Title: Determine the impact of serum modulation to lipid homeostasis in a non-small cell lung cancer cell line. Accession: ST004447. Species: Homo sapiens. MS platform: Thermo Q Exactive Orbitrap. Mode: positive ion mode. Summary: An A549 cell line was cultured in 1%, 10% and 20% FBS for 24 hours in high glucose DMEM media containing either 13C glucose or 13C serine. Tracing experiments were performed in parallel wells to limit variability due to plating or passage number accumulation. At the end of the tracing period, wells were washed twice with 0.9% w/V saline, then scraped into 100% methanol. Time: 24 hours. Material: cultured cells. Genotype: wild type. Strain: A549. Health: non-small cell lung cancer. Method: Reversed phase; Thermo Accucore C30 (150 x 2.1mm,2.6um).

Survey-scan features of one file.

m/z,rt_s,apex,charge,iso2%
518.496,1763,1.5e5,-,-
283.030,1763,7.7e4,-,-
984.275,1763,6.8e4,-,-
926.267,1765,6.3e4,-,-
267.089,1765,6.1e4,-,-
701.602,1766,6.9e4,-,-
781.214,1766,6.3e4,-,-
204.081,1766,6.3e4,-,-
228.232,1766,6.0e4,-,-
342.112,1767,6.1e4,-,-
578.938,1768,6.2e4,-,-
603.591,1768,6.4e4,-,-
851.250,1769,1.0e5,-,-
432.280,1769,6.4e4,-,-
331.190,1770,6.0e4,-,-
780.211,1770,2.0e5,-,-
453.238,1770,1.0e5,-,-
495.458,1770,7.3e4,-,-
251.179,1770,6.9e4,-,-
586.416,1770,6.5e4,-,-
347.169,1770,6.4e4,-,-
630.191,1771,1.7e5,1,-
892.540,1771,8.2e4,-,-
543.339,1771,7.0e4,-,-
764.573,1771,6.2e4,-,-
357.146,1772,1.5e5,-,-
542.390,1772,8.5e4,-,-
1379.327,1773,7.1e4,-,-
330.209,1773,7.1e4,-,-
498.469,1774,7.1e4,-,-
267.174,1775,6.6e4,-,-
973.252,1775,6.1e4,-,-
1315.316,1776,7.3e4,-,-
390.222,1776,6.6e4,-,-
343.136,1777,8.1e4,-,-
340.357,1777,8.0e4,-,-
1356.323,1777,7.4e4,-,-
521.117,1777,6.7e4,-,-
584.561,1777,6.1e4,-,-
594.160,1778,1.9e5,-,-
694.743,1779,7.6e4,-,-
344.225,1779,1.3e5,-,-
363.252,1780,7.9e4,-,-
382.206,1781,6.3e4,-,-
365.105,1781,6.3e4,-,-
621.598,1782,8.9e4,-,-
300.061,1782,1.1e5,-,-
330.208,1782,7.3e4,-,-
418.230,1782,6.4e4,-,-
267.174,1783,6.9e4,-,-
521.326,1783,6.7e4,-,-
543.339,1783,6.6e4,-,-
1037.264,1783,6.0e4,-,-
559.425,1783,2.1e5,-,-
484.462,1783,6.5e4,-,-
489.145,1783,6.0e4,-,-
272.258,1784,6.4e4,-,-
533.528,1784,6.2e4,-,-
251.185,1785,7.1e4,-,-
253.158,1785,6.7e4,-,-
470.332,1785,6.0e4,-,-
467.427,1786,7.2e4,-,-
672.410,1786,6.7e4,-,-
516.426,1786,6.0e4,-,-
602.589,1786,1.6e5,-,-
565.353,1786,6.9e4,-,-
744.452,1786,6.2e4,-,-
430.087,1786,6.1e4,-,-
259.169,1786,6.1e4,-,-
596.378,1786,6.0e4,-,-
643.325,1786,6.0e4,-,-
541.793,1787,7.6e4,-,-
389.250,1787,7.5e4,-,-
287.164,1787,6.8e4,-,-
564.316,1787,6.3e4,-,-
753.730,1787,8.0e4,-,-
658.653,1787,7.9e4,-,-
910.256,1788,8.4e4,-,-
540.448,1788,7.1e4,-,-
607.456,1788,7.8e4,-,-
752.727,1789,1.1e5,-,-
369.351,1789,9.1e4,-,-
342.112,1790,6.0e4,-,-
448.185,1790,6.1e4,-,-
746.520,1791,8.0e4,-,-
754.733,1791,7.2e4,-,-
584.291,1791,7.0e4,-,-
1058.294,1791,6.5e4,-,-
418.230,1792,6.3e4,-,-
267.174,1792,6.0e4,-,-
268.263,1793,9.0e4,-,-
465.127,1793,6.8e4,-,-
973.252,1793,6.3e4,-,-
271.205,1794,1.6e5,-,-
516.292,1794,9.8e4,-,-
313.273,1794,8.9e4,-,-
322.294,1794,8.4e4,-,-
281.153,1794,7.3e4,-,-
330.207,1794,6.8e4,-,-
557.175,1794,6.4e4,-,-
489.145,1794,6.3e4,-,-
287.148,1794,6.0e4,-,-
864.873,1794,7.3e4,-,-
265.158,1794,6.6e4,-,-
778.230,1795,9.8e4,-,-
521.512,1795,8.9e4,-,-
410.165,1795,7.0e4,-,-
318.191,1795,6.6e4,-,-
1058.262,1795,6.0e4,-,-
790.588,1795,2.4e5,-,-
574.558,1795,1.9e5,-,-
1314.312,1795,1.4e5,-,-
425.310,1795,1.0e5,-,-
694.327,1795,9.7e4,-,-
401.268,1795,9.3e4,-,-
848.514,1795,8.4e4,-,-
925.270,1795,7.5e4,1,-
992.957,1795,7.2e4,-,-
382.206,1795,6.9e4,-,-
426.306,1795,6.5e4,-,-
209.081,1796,1.6e5,-,-
1164.286,1796,1.3e5,-,-
718.385,1796,8.5e4,-,-
390.222,1796,6.9e4,-,-
324.201,1797,2.2e5,-,-
332.221,1797,6.6e4,-,-
366.248,1797,6.4e4,-,-
237.116,1797,6.1e4,-,-
555.176,1797,2.9e5,-,-
716.199,1797,2.1e5,-,-
330.209,1797,8.3e4,-,-
331.190,1797,7.2e4,-,-
499.314,1797,6.3e4,-,-
497.438,1797,6.0e4,-,-
1315.315,1798,7.3e4,-,-
1100.274,1798,1.2e5,-,-
1132.313,1798,8.1e4,-,-
277.216,1798,6.0e4,-,-
579.514,1799,1.5e5,-,-
224.063,1799,1.3e5,-,-
289.058,1799,1.1e5,-,-
226.042,1799,9.7e4,-,-
845.227,1799,6.9e4,-,-
297.148,1799,6.4e4,-,-
464.130,1801,8.0e4,-,-
366.285,1802,7.2e4,-,-
283.169,1803,1.2e5,-,-
613.162,1803,9.0e4,-,-
638.626,1804,6.8e4,-,-
578.437,1804,6.4e4,-,-
772.396,1804,6.3e4,-,-
303.231,1805,6.0e4,-,-
1354.369,1805,8.1e4,-,-
416.126,1806,6.3e4,-,-
298.346,1808,6.2e4,-,-
543.339,1811,7.6e4,-,-
686.182,1811,6.3e4,-,-
700.425,1811,6.1e4,-,-
1186.288,1811,1.1e5,-,-
528.373,1812,7.2e4,-,-
342.112,1812,7.5e4,-,-
424.290,1812,6.5e4,-,-
332.119,1813,1.5e5,-,-
482.447,1813,8.6e4,-,-
437.221,1813,6.4e4,-,-
391.108,1814,6.3e4,-,-
301.216,1815,9.1e4,-,-
607.456,1815,7.4e4,-,-
845.227,1815,6.7e4,-,-
267.089,1815,6.2e4,-,-
330.207,1816,6.4e4,-,-
429.372,1818,6.6e4,-,-
1292.311,1818,1.5e5,-,-
533.528,1818,6.7e4,-,-
261.242,1819,6.2e4,-,-
269.153,1820,1.6e5,-,-
1037.265,1820,6.6e4,-,-
268.103,1820,7.4e4,-,-
1315.314,1820,6.6e4,-,-
603.592,1820,6.0e4,-,-
538.145,1821,1.3e5,-,-
495.458,1821,6.8e4,-,-
614.179,1821,6.8e4,-,-
587.366,1821,6.6e4,-,-
303.231,1821,6.2e4,-,-
908.235,1822,1.5e5,-,-
1036.261,1822,1.4e5,-,-
565.353,1822,6.8e4,-,-
347.169,1822,6.7e4,-,-
1058.294,1822,6.3e4,-,-
972.249,1822,1.6e5,-,-
1376.686,1822,1.0e5,-,-
631.192,1822,7.9e4,-,-
852.248,1822,7.6e4,-,-
480.244,1822,7.2e4,-,-
572.307,1823,9.9e4,-,-
682.485,1823,9.6e4,-,-
602.333,1823,7.4e4,-,-
268.978,1823,6.9e4,-,-
909.259,1824,1.5e5,-,-
630.621,1824,1.2e5,-,-
596.289,1824,9.1e4,-,-
441.325,1824,7.4e4,-,-
746.520,1824,7.4e4,-,-
523.204,1824,6.3e4,-,-
638.627,1824,6.1e4,-,-
315.195,1825,2.3e5,-,-
484.462,1825,8.0e4,-,-
673.492,1825,7.2e4,-,-
410.165,1825,6.8e4,-,-
508.239,1825,6.3e4,-,-
489.145,1825,6.1e4,-,-
287.079,1826,1.9e5,-,-
332.330,1826,1.0e5,-,-
281.153,1826,7.6e4,-,-
700.425,1826,6.5e4,-,-
331.190,1826,6.4e4,-,-
313.179,1827,1.2e5,-,-
595.164,1827,7.1e4,-,-
463.130,1827,2.8e5,-,-
497.437,1827,6.3e4,-,-
1194.817,1829,6.1e4,-,-
233.078,1829,7.7e4,-,-
1350.371,1830,1.2e5,-,-
541.793,1830,7.2e4,-,-
285.009,1830,6.5e4,-,-
556.172,1830,1.9e5,-,-
299.164,1830,1.0e5,-,-
329.174,1830,8.4e4,-,-
600.432,1830,7.0e4,-,-
744.452,1830,6.2e4,-,-
652.186,1831,1.7e5,-,-
287.148,1831,6.4e4,-,-
283.121,1831,1.8e5,-,-
237.116,1831,6.5e4,-,-
332.221,1831,6.2e4,-,-
390.222,1832,6.4e4,-,-
268.103,1832,6.1e4,-,-
630.331,1833,1.8e5,-,-
510.478,1833,1.2e5,-,-
998.287,1833,7.2e4,-,-
1015.180,1833,6.2e4,-,-
575.257,1833,8.8e4,-,-
285.148,1833,8.8e4,-,-
380.336,1833,8.2e4,-,-
520.395,1833,8.2e4,-,-
1315.314,1833,7.7e4,-,-
910.257,1834,7.9e4,-,-
716.435,1834,7.5e4,-,-
543.339,1834,6.5e4,-,-
849.633,1834,6.9e4,-,-
537.506,1835,2.5e5,-,-
483.459,1835,2.3e5,-,-
1356.323,1835,7.0e4,-,-
984.274,1836,7.3e4,-,-
999.288,1836,6.7e4,-,-
418.230,1836,6.5e4,-,-
594.572,1836,6.4e4,-,-
465.127,1836,6.2e4,-,-
671.241,1836,7.2e4,-,-
491.373,1836,7.0e4,-,-
381.297,1837,1.1e5,-,-
552.485,1837,8.4e4,-,-
366.372,1837,8.3e4,-,-
1251.301,1837,7.4e4,-,-
578.437,1838,8.4e4,-,-
317.211,1838,6.1e4,-,-
496.275,1838,1.1e5,-,-
506.349,1838,6.7e4,-,-
437.221,1838,6.1e4,-,-
467.428,1841,7.3e4,-,-
391.108,1841,6.5e4,-,-
590.368,1841,6.1e4,-,-
347.169,1841,6.0e4,-,-
1079.192,1843,6.7e4,-,-
343.295,1844,1.8e5,-,-
303.231,1844,7.3e4,-,-
330.207,1844,7.1e4,-,-
251.185,1844,6.7e4,-,-
623.616,1844,6.3e4,-,-
285.100,1845,2.2e5,-,-
390.222,1845,7.0e4,-,-
462.352,1845,6.8e4,-,-
485.112,1845,6.7e4,-,-
342.112,1845,6.1e4,-,-
465.127,1846,7.4e4,-,-
521.326,1846,6.6e4,-,-
300.289,1847,6.3e4,-,-
620.343,1847,6.1e4,-,-
316.227,1848,9.4e4,-,-
521.117,1848,6.3e4,-,-
223.096,1848,2.0e5,-,-
788.479,1848,6.4e4,-,-
781.215,1848,6.4e4,-,-
1143.204,1848,6.0e4,-,-
267.089,1848,6.0e4,-,-
631.192,1849,8.4e4,-,-
1354.369,1849,7.8e4,-,-
1315.317,1850,6.3e4,-,-
410.165,1850,6.2e4,-,-
557.174,1851,6.4e4,-,-
528.373,1851,6.0e4,-,-
788.572,1852,8.5e4,-,-
1058.294,1852,7.1e4,-,-
566.540,1852,6.3e4,-,-
250.038,1853,7.9e4,-,-
237.116,1853,6.5e4,-,-
613.162,1854,8.0e4,-,-
565.353,1854,7.9e4,-,-
618.326,1854,7.0e4,-,-
780.758,1854,6.3e4,-,-
782.766,1855,6.5e4,-,-
204.081,1855,6.4e4,-,-
845.227,1855,6.3e4,-,-
549.542,1855,6.3e4,-,-
1356.323,1855,6.2e4,-,-
382.279,1856,2.3e5,-,-
597.222,1856,9.5e4,-,-
330.207,1856,6.8e4,-,-
973.252,1856,6.3e4,-,-
298.346,1856,6.3e4,-,-
251.089,1856,6.2e4,-,-
304.147,1856,6.3e4,-,-
267.174,1856,6.0e4,-,-
525.470,1857,8.6e4,-,-
229.001,1857,8.2e4,-,-
251.149,1858,1.0e5,-,-
586.335,1858,1.0e5,-,-
543.339,1858,8.2e4,-,-
388.254,1858,8.1e4,-,-
584.291,1858,6.2e4,-,-
587.366,1858,6.3e4,-,-
340.393,1859,6.4e4,-,-
541.793,1859,8.0e4,-,-
448.185,1859,6.5e4,-,-
844.224,1860,2.1e5,-,-
565.538,1860,1.6e5,-,-
892.540,1860,8.0e4,-,-
540.525,1860,7.5e4,-,-
528.373,1860,7.3e4,-,-
557.174,1860,6.3e4,-,-
394.196,1861,1.2e5,-,-
332.221,1861,7.1e4,-,-
523.204,1861,7.1e4,-,-
470.332,1861,6.9e4,-,-
318.191,1861,6.4e4,-,-
1354.369,1862,1.1e5,-,-
491.374,1862,7.8e4,-,-
410.165,1862,6.6e4,-,-
382.206,1862,6.6e4,-,-
418.230,1862,6.0e4,-,-
290.159,1863,9.1e4,-,-
390.222,1863,7.4e4,-,-
340.348,1864,8.4e4,-,-
849.633,1864,7.4e4,-,-
429.372,1864,6.1e4,-,-
301.179,1865,1.4e5,-,-
280.162,1865,6.2e4,-,-
764.573,1865,6.0e4,-,-
322.176,1866,9.1e4,-,-
631.335,1866,6.0e4,-,-
998.286,1868,6.9e4,-,-
1020.987,1868,6.7e4,-,-
643.326,1868,6.1e4,-,-
556.297,1869,9.8e4,-,-
496.348,1869,7.1e4,-,-
441.325,1869,6.6e4,-,-
1079.192,1869,6.4e4,-,-
297.148,1869,6.1e4,-,-
446.119,1869,1.0e5,-,-
892.540,1869,7.2e4,-,-
401.075,1869,6.9e4,-,-
1143.203,1869,6.4e4,-,-
635.577,1869,6.1e4,-,-
578.437,1870,7.0e4,-,-
267.174,1870,6.8e4,-,-
594.601,1871,8.1e4,-,-
596.378,1871,6.8e4,-,-
570.420,1871,6.3e4,-,-
265.158,1871,6.1e4,-,-
443.340,1872,1.3e5,-,-
607.546,1872,1.0e5,-,-
497.438,1872,6.1e4,-,-
298.346,1872,6.9e4,-,-
631.192,1872,6.4e4,-,-
1251.301,1872,6.2e4,-,-
359.028,1873,6.7e4,-,-
614.178,1873,6.5e4,-,-
596.327,1873,6.2e4,-,-
311.146,1873,8.4e4,-,-
267.089,1876,6.0e4,-,-
557.175,1878,6.1e4,-,-
565.353,1879,8.0e4,-,-
268.978,1881,7.0e4,-,-
426.306,1881,6.6e4,-,-
781.214,1882,6.3e4,-,-
287.163,1883,6.4e4,-,-
489.145,1883,6.3e4,-,-
469.167,1883,6.1e4,-,-
299.043,1884,6.9e4,-,-
